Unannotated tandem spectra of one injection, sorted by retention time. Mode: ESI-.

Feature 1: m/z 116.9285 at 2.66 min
73.0292 | 1
99.9258 | 11
116.9286 | 100

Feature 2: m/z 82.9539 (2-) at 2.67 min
66.9588 | 4
82.9539 | 100

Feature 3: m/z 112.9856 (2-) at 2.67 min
68.9953 | 100
112.9857 | 7

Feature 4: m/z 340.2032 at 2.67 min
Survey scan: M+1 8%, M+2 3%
340.2035 | 100

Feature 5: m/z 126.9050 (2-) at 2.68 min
126.9051 | 100
126.9291 | 3

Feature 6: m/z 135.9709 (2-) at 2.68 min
79.9569 | 1
80.9649 | 6
105.9605 | 2
109.9421 | 8
135.9711 | 100

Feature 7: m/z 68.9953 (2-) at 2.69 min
68.9953 | 100

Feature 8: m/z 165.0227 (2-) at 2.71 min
95.9522 | 3
96.9601 | 100
165.0228 | 86

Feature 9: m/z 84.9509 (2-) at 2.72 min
68.9558 | 4
84.9510 | 100

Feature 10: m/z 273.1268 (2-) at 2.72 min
96.9601 | 100
183.1392 | 11
255.1233 | 16
273.1271 | 73
449.2944 | 37
450.2983 | 5

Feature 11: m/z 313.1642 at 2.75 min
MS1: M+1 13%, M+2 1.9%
96.1032 | 1
119.9668 | 1
144.9454 | 1
185.0084 | 5
185.0158 | 1
186.0155 | 1
187.9742 | 1
203.8244 | 1
292.0776 | 1
313.1649 | 100

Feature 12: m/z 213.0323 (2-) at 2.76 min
56.4562 | 1
57.0452 | 1
74.3782 | 1
79.1601 | 1
79.9571 | 2
89.9252 | 1
91.6331 | 1
96.9601 | 18
99.9630 | 1
102.3752 | 1
104.7971 | 1
115.4311 | 1
119.9880 | 1
121.1646 | 1
129.0022 | 1
131.9400 | 1
136.7814 | 1
151.3353 | 1
185.0375 | 15
213.0326 | 100
216.4530 | 1

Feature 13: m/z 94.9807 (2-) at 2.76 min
67.0297 | 2
76.9697 | 2
79.9571 | 31
94.9808 | 100

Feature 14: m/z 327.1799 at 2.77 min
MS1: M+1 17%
59.9728 | 1
63.9697 | 1
68.9689 | 1
111.8526 | 1
120.9734 | 1
150.8304 | 1
152.9386 | 1
164.8938 | 2
185.0084 | 3
211.0589 | 2
270.7523 | 2
285.9949 | 2
327.1810 | 100

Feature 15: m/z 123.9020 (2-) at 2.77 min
51.1209 | 1
59.2653 | 1
62.5945 | 1
66.3392 | 1
67.6683 | 1
67.7685 | 1
78.9423 | 1
87.6797 | 1
89.1954 | 1
89.9470 | 1
90.1549 | 1
100.5506 | 1
115.2293 | 1
119.2123 | 1
123.9022 | 100
126.1028 | 1

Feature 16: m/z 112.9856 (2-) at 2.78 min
68.9954 | 100
112.9857 | 8

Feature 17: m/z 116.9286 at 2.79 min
73.0292 | 1
99.9258 | 11
116.9286 | 100

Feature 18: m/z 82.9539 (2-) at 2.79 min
66.9588 | 4
82.9539 | 100

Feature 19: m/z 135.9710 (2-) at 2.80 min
79.9571 | 1
80.9649 | 6
91.6330 | 1
105.9603 | 2
109.9420 | 7
135.9711 | 100

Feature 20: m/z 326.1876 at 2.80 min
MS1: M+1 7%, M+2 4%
183.0122 | 2
326.1879 | 100

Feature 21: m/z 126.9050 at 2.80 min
62.0166 | 1
62.0302 | 1
70.0075 | 1
83.0499 | 1
98.9561 | 1
126.9051 | 100

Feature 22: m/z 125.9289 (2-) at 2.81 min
50.0965 | 1
50.4708 | 1
50.9617 | 1
53.1825 | 1
58.3207 | 1
66.4420 | 1
70.4008 | 1
72.6661 | 1
82.2773 | 1
85.7655 | 1
97.9592 | 1
121.2743 | 1
125.9289 | 100

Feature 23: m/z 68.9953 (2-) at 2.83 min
68.9953 | 100

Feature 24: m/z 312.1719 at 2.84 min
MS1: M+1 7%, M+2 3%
183.0123 | 2
312.1721 | 100

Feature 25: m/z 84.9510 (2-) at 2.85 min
68.9558 | 3
84.9510 | 100

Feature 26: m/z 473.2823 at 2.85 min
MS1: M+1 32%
205.1598 | 1
457.2520 | 1
473.2828 | 100

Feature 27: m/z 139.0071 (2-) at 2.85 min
59.0133 | 5
96.9601 | 99
139.0072 | 100

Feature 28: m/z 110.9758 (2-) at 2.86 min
79.9571 | 9
80.9649 | 1
95.9346 | 1
95.9522 | 3
110.9758 | 100

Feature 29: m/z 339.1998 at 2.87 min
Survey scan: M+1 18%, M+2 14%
83.0148 | 1
89.9135 | 1
119.9899 | 1
136.1763 | 1
183.0120 | 1
238.8371 | 1
252.1389 | 1
255.1079 | 1
263.8736 | 1
339.2003 | 100

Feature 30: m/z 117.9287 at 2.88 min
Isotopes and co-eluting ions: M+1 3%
56.9200 | 1
100.9259 | 10
117.9288 | 100

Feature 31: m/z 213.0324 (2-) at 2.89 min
53.8061 | 1
57.1361 | 1
59.7417 | 1
68.8946 | 1
81.9500 | 1
82.2586 | 1
91.6324 | 2
96.9601 | 23
115.7763 | 1
127.5144 | 2
166.8920 | 2
185.0374 | 12
213.0328 | 100

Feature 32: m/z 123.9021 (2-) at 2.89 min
51.6539 | 1
55.3488 | 1
67.3134 | 1
71.7631 | 1
75.6969 | 1
79.1510 | 1
82.6985 | 1
89.5888 | 1
104.8260 | 1
123.9021 | 100
143.4153 | 1
144.8431 | 1

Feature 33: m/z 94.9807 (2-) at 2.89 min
50.0348 | 1
61.4549 | 1
61.8492 | 1
67.0297 | 4
68.3867 | 1
69.9380 | 1
71.5858 | 1
76.9697 | 1
79.9571 | 24
87.4730 | 1
90.9102 | 1
91.7320 | 1
94.9808 | 100
107.6232 | 1

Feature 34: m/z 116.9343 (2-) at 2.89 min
73.0291 | 9
99.9258 | 100

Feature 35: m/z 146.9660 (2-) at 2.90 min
61.9878 | 100

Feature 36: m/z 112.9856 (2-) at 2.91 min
68.9953 | 100
112.9856 | 8

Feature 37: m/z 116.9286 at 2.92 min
73.0291 | 1
99.9258 | 11
116.9286 | 100

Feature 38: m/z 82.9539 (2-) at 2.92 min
66.9588 | 4
82.9539 | 100

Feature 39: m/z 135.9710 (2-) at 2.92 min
80.9649 | 6
91.6324 | 1
105.9605 | 2
109.9420 | 6
135.9711 | 100

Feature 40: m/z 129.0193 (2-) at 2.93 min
51.9314 | 3
55.8622 | 5
59.1305 | 4
80.7864 | 4
85.0293 | 100
85.4196 | 4
91.6324 | 5
91.7463 | 5
96.5821 | 5
116.8206 | 5
129.0195 | 10
138.4366 | 5

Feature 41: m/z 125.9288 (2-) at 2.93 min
50.5622 | 1
55.2692 | 1
55.4639 | 1
56.3989 | 1
56.4603 | 1
61.7669 | 1
63.3494 | 1
76.0511 | 1
84.8089 | 1
107.2762 | 1
111.4740 | 1
118.1831 | 1
121.6149 | 1
125.9289 | 100
140.8568 | 1

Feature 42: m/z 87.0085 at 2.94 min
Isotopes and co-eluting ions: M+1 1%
63.0917 | 16
77.9592 | 18
87.0086 | 100

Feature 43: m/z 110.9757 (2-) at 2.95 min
79.9571 | 9
80.9649 | 1
95.9522 | 2
110.9758 | 100

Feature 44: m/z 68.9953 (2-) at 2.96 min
52.0365 | 1
52.7973 | 1
58.7302 | 1
59.8726 | 1
60.1731 | 1
66.7994 | 1
68.9953 | 100
73.9521 | 1
75.7525 | 1
77.7558 | 1
83.4624 | 1

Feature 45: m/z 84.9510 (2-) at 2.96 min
68.9559 | 5
84.9510 | 100
91.6328 | 1

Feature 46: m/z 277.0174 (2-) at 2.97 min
80.9649 | 58
93.0345 | 95
197.0609 | 10
205.1599 | 96
233.1547 | 84
277.0176 | 100
284.5580 | 3

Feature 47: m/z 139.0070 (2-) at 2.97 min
59.0132 | 7
94.9807 | 4
96.9601 | 100
139.0072 | 94

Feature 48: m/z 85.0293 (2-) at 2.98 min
68.9558 | 89
85.0294 | 100

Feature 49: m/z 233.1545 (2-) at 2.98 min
59.6867 | 1
63.2742 | 1
63.4091 | 1
73.3822 | 1
74.6030 | 1
83.5577 | 2
85.3594 | 1
85.4723 | 1
87.7808 | 1
88.5215 | 1
105.3440 | 2
108.0218 | 2
114.0248 | 2
126.6350 | 1
128.7541 | 2
132.5546 | 2
141.0016 | 8
165.6092 | 2
166.1432 | 2
169.0656 | 3
195.1619 | 2
233.1547 | 100

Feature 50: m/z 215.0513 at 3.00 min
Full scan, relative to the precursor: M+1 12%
70.0688 | 1
91.0049 | 1
151.0398 | 2
179.8814 | 1
184.0892 | 1
187.0345 | 2
199.7861 | 1
208.8535 | 1
215.0515 | 100

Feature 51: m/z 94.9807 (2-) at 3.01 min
67.0297 | 1
76.9697 | 1
79.9571 | 23
90.2600 | 1
91.6333 | 1
94.9808 | 100

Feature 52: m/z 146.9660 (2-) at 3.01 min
61.9878 | 100

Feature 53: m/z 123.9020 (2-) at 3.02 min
56.3029 | 1
57.8874 | 1
73.9575 | 1
76.9405 | 1
77.6331 | 1
86.8751 | 1
87.1650 | 1
88.5241 | 1
91.2391 | 1
91.6327 | 1
93.9696 | 1
103.3828 | 1
106.2671 | 1
123.9021 | 100
140.5590 | 1

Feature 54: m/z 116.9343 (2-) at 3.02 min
99.9258 | 100

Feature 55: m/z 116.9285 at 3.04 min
99.9258 | 10
116.9286 | 100

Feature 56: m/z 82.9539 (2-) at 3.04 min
66.9588 | 3
82.9539 | 100

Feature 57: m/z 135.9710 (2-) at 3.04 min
80.9649 | 7
105.9604 | 2
109.9421 | 5
135.9711 | 100

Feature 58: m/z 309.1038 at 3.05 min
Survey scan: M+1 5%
57.0340 | 18
58.0374 | 6
59.0382 | 3
161.0246 | 48
162.0280 | 67
163.0292 | 37
225.0831 | 3
250.0635 | 10
251.0669 | 20
252.0697 | 67
309.1039 | 100

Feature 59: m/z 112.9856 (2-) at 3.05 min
68.9953 | 100
81.9529 | 11
97.9480 | 3

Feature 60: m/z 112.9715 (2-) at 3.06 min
68.9953 | 66
81.9529 | 6
97.9482 | 2
112.9716 | 100

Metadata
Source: Mus musculus
Mass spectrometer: Thermo Exactive Plus Orbitrap
Genotype: wild type
Method: HILIC, negative mode
Time: 9 h
Treatment: LPS
Material: bone marrow-derived macrophages
Sample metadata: chromatography: HILIC; XBridge BEH Amide (150 x 2.1mm, 2.5um)
Dataset: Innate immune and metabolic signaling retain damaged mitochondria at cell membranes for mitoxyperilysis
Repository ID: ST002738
